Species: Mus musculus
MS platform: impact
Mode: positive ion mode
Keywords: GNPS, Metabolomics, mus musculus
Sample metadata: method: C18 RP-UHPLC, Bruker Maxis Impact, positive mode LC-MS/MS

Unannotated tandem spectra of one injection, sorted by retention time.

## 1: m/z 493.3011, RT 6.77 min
337.202:49 355.212:128 493.303:999

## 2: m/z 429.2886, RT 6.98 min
149.094:155 149.130:51 311.284:67 335.182:51 353.196:52 399.267:71 399.765:48 429.289:999

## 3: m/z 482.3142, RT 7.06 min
121.062:22 124.011:22 137.130:30 151.074:86 152.078:23 155.007:46 173.015:26 267.262:30 310.305:194 311.308:23 341.298:999 342.301:342 343.298:23

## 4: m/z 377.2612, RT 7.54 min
95.083:82 109.099:49 112.027:63 130.999:305 149.010:322 161.130:46 167.020:181 206.123:50 223.046:59 319.190:186 320.194:100 337.199:552 338.205:263 339.204:54 341.194:54 355.211:53 356.211:49 377.260:999

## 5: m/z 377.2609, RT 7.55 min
95.086:68 112.027:198 112.989:68 123.116:59 130.999:346 149.010:413 150.013:76 167.022:184 197.113:61 263.234:81 319.190:272 320.194:134 337.200:896 338.203:457 339.207:76 355.211:105 356.213:106 377.261:999

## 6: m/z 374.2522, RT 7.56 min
81.069:173 95.084:290 109.100:217 112.026:178 123.115:125 130.999:396 133.099:120 147.115:130 149.010:479 167.020:172 175.145:116 245.223:133 263.234:296 319.190:283 337.200:999 337.269:141 338.204:239 355.210:124

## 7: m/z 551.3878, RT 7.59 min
81.068:60 112.027:266 121.030:102 131.000:222 149.009:431 167.020:136 197.116:319 206.121:441 223.044:108 243.140:472 263.235:199 319.188:167 337.200:670 338.199:120 355.210:106 374.252:999 374.755:459 375.254:125

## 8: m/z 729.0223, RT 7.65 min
149.010:13 197.117:69 206.121:62 243.139:55 263.233:18 319.190:17 337.200:81 337.268:16 338.203:13 374.252:766 374.754:355 375.256:109 375.756:26 376.250:22 377.261:999 378.264:175 379.266:19 393.225:19

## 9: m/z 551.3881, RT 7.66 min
95.083:54 109.100:40 131.000:204 149.009:266 167.020:106 197.116:342 206.121:268 243.140:177 263.232:97 319.190:191 337.200:853 337.269:52 338.203:170 355.210:108 374.252:999 374.754:551 375.255:155 393.224:73

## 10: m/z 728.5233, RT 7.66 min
149.009:11 197.117:57 206.121:54 243.139:48 263.232:15 319.190:16 337.200:74 337.268:13 338.202:14 374.252:687 374.754:360 375.255:106 375.757:21 376.251:17 377.261:999 378.264:153 379.266:13 393.225:18

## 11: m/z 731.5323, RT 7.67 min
149.009:14 197.116:51 206.121:41 243.139:47 263.235:19 319.190:15 335.162:17 337.200:60 338.205:15 374.253:450 374.754:227 375.254:65 375.758:15 376.250:12 377.261:999 378.264:245 379.266:30 393.226:12

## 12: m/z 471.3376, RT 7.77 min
151.073:52 321.269:61 471.336:999

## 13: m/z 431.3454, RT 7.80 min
123.080:73 151.072:999 152.077:157 311.290:526 312.297:113 337.200:175 355.202:42

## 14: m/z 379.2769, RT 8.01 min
83.084:52 93.018:72 95.086:60 112.027:355 121.032:94 131.001:386 135.115:87 149.010:343 167.018:200 223.045:302 321.205:138 322.211:181 339.217:992 340.221:537 353.178:55 357.228:341 358.231:154 379.277:999

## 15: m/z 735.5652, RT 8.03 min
112.027:17 244.148:93 339.216:11 355.188:11 376.269:251 376.771:127 377.272:37 379.277:999 380.280:255 381.283:32

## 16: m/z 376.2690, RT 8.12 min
81.068:55 93.067:68 112.027:92 131.001:151 135.113:119 149.008:175 167.019:69 207.131:76 223.047:114 244.149:91 247.236:62 265.247:140 321.208:207 339.216:999 339.283:83 340.219:163 357.227:406 358.229:102

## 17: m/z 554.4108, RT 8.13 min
112.028:88 130.997:40 149.008:59 167.021:42 207.130:83 223.047:134 244.148:431 321.205:83 339.215:472 339.292:58 340.221:99 357.224:141 358.228:35 376.269:999 376.770:564 377.273:156 395.245:45 413.253:75

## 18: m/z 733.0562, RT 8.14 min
244.148:22 376.269:116 376.771:48 377.268:19 379.277:999 380.281:164 381.284:18

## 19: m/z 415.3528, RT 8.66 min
123.081:48 151.074:999 152.076:145 177.084:36 191.104:303 205.116:45

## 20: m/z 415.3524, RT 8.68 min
123.080:47 151.073:999 152.078:128 165.090:48 177.088:99 191.104:240 192.110:48 205.121:24

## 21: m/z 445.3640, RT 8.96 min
149.094:131 163.111:58 164.081:138 165.089:999 166.088:122 177.089:153 189.092:50 189.126:56 191.102:149 203.105:100 205.119:247 206.125:50 427.353:84 428.361:296 429.352:58

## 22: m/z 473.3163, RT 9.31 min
249.066:198 284.812:54 305.128:654 306.129:104 361.190:999 362.194:235 417.253:248 418.253:54

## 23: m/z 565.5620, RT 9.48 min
281.294:183 282.277:997 283.280:156 299.304:294 309.325:153 310.309:999 311.312:236 327.337:290 328.339:53 565.570:70

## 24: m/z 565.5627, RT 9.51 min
281.290:186 282.278:853 283.283:178 299.304:195 300.304:83 309.323:158 310.308:999 311.309:199 312.313:55 327.332:204 328.334:65 565.561:76

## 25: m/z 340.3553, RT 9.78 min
88.073:60 102.092:124 107.085:31 109.100:32 219.865:29 338.339:30 340.356:999

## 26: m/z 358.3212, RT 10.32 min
83.083:36 117.960:39 161.098:63 203.142:129 205.159:47 217.156:78 219.174:999 220.178:160 273.217:115 343.301:138 358.324:47

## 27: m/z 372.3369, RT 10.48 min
189.126:39 217.158:308 218.166:52 233.190:999 234.192:155

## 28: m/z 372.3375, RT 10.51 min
177.126:94 217.159:159 218.166:55 233.191:999 234.193:181
